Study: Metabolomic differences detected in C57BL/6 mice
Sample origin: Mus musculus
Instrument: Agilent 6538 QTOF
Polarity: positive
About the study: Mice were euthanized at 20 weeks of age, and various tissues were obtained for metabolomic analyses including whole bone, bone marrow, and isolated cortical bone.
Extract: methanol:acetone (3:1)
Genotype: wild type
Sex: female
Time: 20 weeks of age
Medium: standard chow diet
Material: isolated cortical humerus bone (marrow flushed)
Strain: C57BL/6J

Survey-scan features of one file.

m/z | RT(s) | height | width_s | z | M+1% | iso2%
215.119 | 806 | 1.4e3 | 29 | - | - | -
243.936 | 807 | 1.3e3 | 40 | - | - | -
115.956 | 808 | 2.6e3 | 34 | - | - | -
174.148 | 808 | 2.3e3 | 14 | - | - | -
126.961 | 808 | 2.2e3 | 18 | - | - | -
126.965 | 810 | 2.0e3 | 29 | - | - | -
285.271 | 810 | 1.8e3 | 15 | - | - | -
297.158 | 810 | 1.3e3 | 12 | - | - | -
134.887 | 811 | 1.4e3 | 11 | - | - | -
141.953 | 812 | 2.1e3 | 15 | - | - | -
204.884 | 814 | 1.3e3 | 23 | - | - | -
120.964 | 815 | 2.3e3 | 12 | - | - | -
114.088 | 815 | 1.5e3 | 16 | - | - | -
353.256 | 815 | 1.4e3 | 8 | - | - | -
123.962 | 818 | 3.4e3 | 22 | - | - | -
539.795 | 818 | 1.5e3 | 11 | - | - | -
285.276 | 819 | 2.5e3 | 23 | - | - | -
250.174 | 820 | 1.3e3 | 33 | - | - | -
102.951 | 823 | 1.7e3 | 40 | - | - | -
305.154 | 823 | 1.7e3 | 15 | - | - | -
262.129 | 823 | 1.4e3 | 12 | - | - | -
120.968 | 827 | 3.1e3 | 16 | - | - | -
111.940 | 827 | 2.4e3 | 22 | - | - | -
108.957 | 829 | 2.7e3 | 12 | - | - | -
114.955 | 830 | 2.1e3 | 23 | - | - | -
148.110 | 830 | 1.6e3 | 61 | - | - | -
102.127 | 831 | 2.0e3 | 31 | - | - | -
134.891 | 834 | 1.5e3 | 20 | - | - | -
201.883 | 835 | 1.3e3 | 40 | - | - | -
138.101 | 837 | 8.0e3 | 23 | - | - | -
217.097 | 837 | 3.9e3 | 8 | - | - | -
108.961 | 838 | 1.8e3 | 10 | - | - | -
215.119 | 840 | 1.5e3 | 10 | - | - | -
123.962 | 841 | 2.8e3 | 11 | - | - | -
267.119 | 841 | 1.3e3 | 19 | - | - | -
141.957 | 845 | 2.3e3 | 11 | - | - | -
295.147 | 846 | 2.5e3 | 76 | - | - | -
114.951 | 846 | 2.0e3 | 11 | - | - | -
150.127 | 848 | 1.7e3 | 14 | - | - | -
116.928 | 848 | 1.6e3 | 49 | - | - | -
108.957 | 849 | 2.8e3 | 53 | - | - | -
120.968 | 850 | 2.9e3 | 33 | - | - | -
130.155 | 850 | 1.5e3 | 49 | - | - | -
138.097 | 853 | 8.0e3 | 11 | - | - | -
124.963 | 853 | 3.7e3 | 233 | - | - | -
215.119 | 856 | 1.8e3 | 20 | - | - | -
425.210 | 857 | 1.5e3 | 11 | - | - | -
172.089 | 857 | 1.3e3 | 41 | - | - | -
217.097 | 860 | 3.8e3 | 15 | - | - | -
243.936 | 861 | 1.5e3 | 20 | - | - | -
138.101 | 864 | 7.5e3 | 11 | - | - | -
289.119 | 864 | 1.4e3 | 30 | - | - | -
217.103 | 868 | 5.1e3 | 87 | - | - | -
218.915 | 868 | 1.3e3 | 35 | - | - | -
301.134 | 871 | 1.9e3 | 347 | - | - | -
220.932 | 872 | 1.8e3 | 35 | - | - | -
139.100 | 874 | 1.3e3 | 8 | - | - | -
112.109 | 875 | 1.5e3 | 20 | - | - | -
285.276 | 876 | 2.3e3 | 23 | - | - | -
158.972 | 880 | 1.5e3 | 12 | - | - | -
114.914 | 883 | 1.6e3 | 18 | - | - | -
285.271 | 886 | 2.4e3 | 40 | - | - | -
137.106 | 886 | 2.4e3 | 19 | - | - | -
220.927 | 886 | 1.7e3 | 16 | - | - | -
258.247 | 886 | 1.3e3 | 48 | - | - | -
161.977 | 887 | 1.9e3 | 23 | - | - | -
243.936 | 887 | 1.4e3 | 22 | - | - | -
214.136 | 889 | 1.5e3 | 41 | - | - | -
245.095 | 893 | 1.6e3 | 50 | - | - | -
152.901 | 895 | 1.4e3 | 59 | - | - | -
138.101 | 897 | 7.0e3 | 15 | - | - | -
256.261 | 897 | 1.4e3 | 23 | - | - | -
120.968 | 898 | 2.4e3 | 11 | - | - | -
112.109 | 898 | 1.5e3 | 23 | - | - | -
162.123 | 899 | 1.3e3 | 84 | - | - | -
305.154 | 902 | 1.5e3 | 64 | - | - | -
102.951 | 904 | 1.7e3 | 38 | - | - | -
160.176 | 904 | 1.4e3 | 16 | - | - | -
128.948 | 904 | 1.3e3 | 27 | - | - | -
137.102 | 905 | 3.1e3 | 7 | - | - | -
141.957 | 905 | 2.0e3 | 10 | - | - | -
111.940 | 905 | 1.6e3 | 37 | - | - | -
175.915 | 908 | 1.5e3 | 25 | - | - | -
174.143 | 909 | 3.3e3 | 163 | - | - | -
239.234 | 909 | 1.7e3 | 8 | - | - | -
116.928 | 909 | 1.3e3 | 12 | - | - | -
137.106 | 910 | 2.6e3 | 14 | - | - | -
120.968 | 910 | 2.6e3 | 11 | - | - | -
143.995 | 910 | 2.5e3 | 25 | - | - | -
147.028 | 910 | 2.2e3 | 12 | - | - | -
117.931 | 910 | 1.5e3 | 14 | - | - | -
212.135 | 910 | 1.4e3 | 19 | - | - | -
141.953 | 913 | 2.4e3 | 49 | - | - | -
161.981 | 913 | 1.5e3 | 8 | - | - | -
217.097 | 919 | 5.0e3 | 19 | - | - | -
138.994 | 920 | 1.8e3 | 31 | - | - | -
305.148 | 920 | 1.5e3 | 14 | - | - | -
114.955 | 921 | 1.5e3 | 10 | - | - | -
147.087 | 924 | 3.0e3 | 59 | - | - | -
110.941 | 924 | 1.5e3 | 7 | - | - | -
141.957 | 927 | 2.0e3 | 22 | - | - | -
148.110 | 927 | 1.4e3 | 104 | - | - | -
121.086 | 928 | 1.5e3 | 22 | - | - | -
138.101 | 931 | 6.5e3 | 57 | - | - | -
120.968 | 931 | 2.8e3 | 19 | - | - | -
161.977 | 931 | 1.6e3 | 8 | - | - | -
138.097 | 932 | 6.6e3 | 35 | - | - | -
137.106 | 932 | 2.7e3 | 53 | - | - | -
102.127 | 932 | 1.4e3 | 7 | - | - | -
305.154 | 934 | 1.8e3 | 33 | - | - | -
214.141 | 938 | 1.3e3 | 11 | - | - | -
109.099 | 939 | 1.5e3 | 27 | - | - | -
193.991 | 939 | 1.4e3 | 14 | - | - | -
285.271 | 940 | 2.0e3 | 10 | - | - | -
214.136 | 943 | 1.8e3 | 8 | - | - | -
220.932 | 944 | 1.7e3 | 53 | - | - | -
111.940 | 944 | 1.3e3 | 20 | - | - | -
110.941 | 946 | 2.0e3 | 14 | - | - | -
112.109 | 946 | 1.4e3 | 34 | - | - | -
128.948 | 947 | 1.3e3 | 63 | - | - | -
425.210 | 949 | 1.3e3 | 117 | - | - | -
114.955 | 951 | 1.8e3 | 16 | - | - | -
108.957 | 953 | 2.9e3 | 60 | - | - | -
215.119 | 954 | 1.8e3 | 31 | - | - | -
111.943 | 955 | 1.6e3 | 20 | - | - | -
102.127 | 955 | 1.5e3 | 8 | - | - | -
205.905 | 957 | 2.0e3 | 19 | - | - | -
141.957 | 957 | 1.7e3 | 8 | - | - | -
116.928 | 957 | 1.5e3 | 31 | - | - | -
214.915 | 961 | 2.8e3 | 61 | - | - | -
161.977 | 961 | 1.7e3 | 11 | - | - | -
126.124 | 962 | 2.5e3 | 18 | - | - | -
141.953 | 964 | 2.1e3 | 8 | - | - | -
99.998 | 964 | 1.8e3 | 30 | - | - | -
150.123 | 966 | 2.4e3 | 14 | - | - | -
305.154 | 966 | 1.9e3 | 15 | - | - | -
285.276 | 969 | 1.8e3 | 29 | - | - | -
110.941 | 969 | 1.4e3 | 14 | - | - | -
220.927 | 970 | 2.0e3 | 8 | - | - | -
114.955 | 972 | 1.9e3 | 19 | - | - | -
120.964 | 973 | 2.4e3 | 14 | - | - | -
184.883 | 973 | 1.5e3 | 14 | - | - | -
297.164 | 973 | 1.4e3 | 91 | - | - | -
111.940 | 974 | 1.4e3 | 10 | - | - | -
218.915 | 974 | 1.4e3 | 20 | - | - | -
102.951 | 976 | 1.9e3 | 16 | - | - | -
158.976 | 977 | 1.6e3 | 20 | - | - | -
245.095 | 977 | 1.5e3 | 71 | - | - | -
161.977 | 978 | 1.5e3 | 14 | - | - | -
142.974 | 980 | 3.7e3 | 170 | - | - | -
226.948 | 981 | 2.1e3 | 49 | - | - | -
256.902 | 983 | 1.3e3 | 20 | - | - | -
138.101 | 984 | 5.4e3 | 10 | - | - | -
240.953 | 984 | 1.9e3 | 33 | - | - | -
217.097 | 985 | 4.0e3 | 18 | - | - | -
141.953 | 988 | 3.1e3 | 30 | - | - | -
414.266 | 988 | 1.3e3 | 19 | - | - | -
147.087 | 989 | 3.0e3 | 8 | - | - | -
143.995 | 989 | 2.4e3 | 27 | - | - | -
158.972 | 991 | 2.6e3 | 8 | - | - | -
114.951 | 991 | 2.1e3 | 12 | - | - | -
126.965 | 995 | 1.7e3 | 25 | - | - | -
239.234 | 995 | 1.4e3 | 37 | - | - | -
136.110 | 998 | 3.3e3 | 20 | - | - | -
214.136 | 998 | 1.4e3 | 11 | - | - | -
120.964 | 999 | 3.0e3 | 23 | - | - | -
102.937 | 999 | 1.9e3 | 18 | - | - | -
137.102 | 999 | 1.7e3 | 10 | - | - | -
217.097 | 1002 | 4.2e3 | 12 | - | - | -
132.899 | 1004 | 1.4e3 | 14 | - | - | -
102.951 | 1006 | 1.3e3 | 18 | - | - | -
217.103 | 1010 | 3.8e3 | 8 | - | - | -
226.901 | 1010 | 1.8e3 | 18 | - | - | -
138.101 | 1011 | 4.0e3 | 15 | - | - | -
161.977 | 1011 | 2.0e3 | 34 | - | - | -
111.943 | 1011 | 1.6e3 | 22 | - | - | -
220.932 | 1013 | 1.8e3 | 72 | - | - | -
198.909 | 1013 | 1.7e3 | 59 | - | - | -
178.024 | 1014 | 1.3e3 | 44 | - | - | -
248.893 | 1018 | 1.7e3 | 23 | - | - | -
133.008 | 1018 | 1.3e3 | 12 | - | - | -
120.968 | 1019 | 3.1e3 | 27 | - | - | -
110.067 | 1019 | 1.9e3 | 14 | - | - | -
256.261 | 1023 | 1.4e3 | 12 | - | - | -
124.959 | 1025 | 3.2e3 | 15 | - | - | -
147.028 | 1026 | 3.2e3 | 45 | - | - | -
132.899 | 1026 | 1.4e3 | 19 | - | - | -
195.909 | 1028 | 1.6e3 | 42 | - | - | -
134.891 | 1029 | 1.4e3 | 11 | - | - | -
138.994 | 1033 | 2.9e3 | 249 | - | - | -
158.976 | 1033 | 2.4e3 | 26 | - | - | -
99.998 | 1033 | 2.0e3 | 78 | - | - | -
136.057 | 1036 | 3.9e3 | 29 | - | - | -
117.931 | 1036 | 1.4e3 | 14 | - | - | -
218.915 | 1037 | 1.4e3 | 57 | - | - | -
120.964 | 1038 | 5.1e3 | 50 | - | - | -
116.973 | 1038 | 2.6e3 | 44 | - | - | -
297.164 | 1038 | 1.5e3 | 31 | - | - | -
141.953 | 1040 | 3.5e3 | 35 | - | - | -
120.968 | 1041 | 4.5e3 | 15 | - | - | -
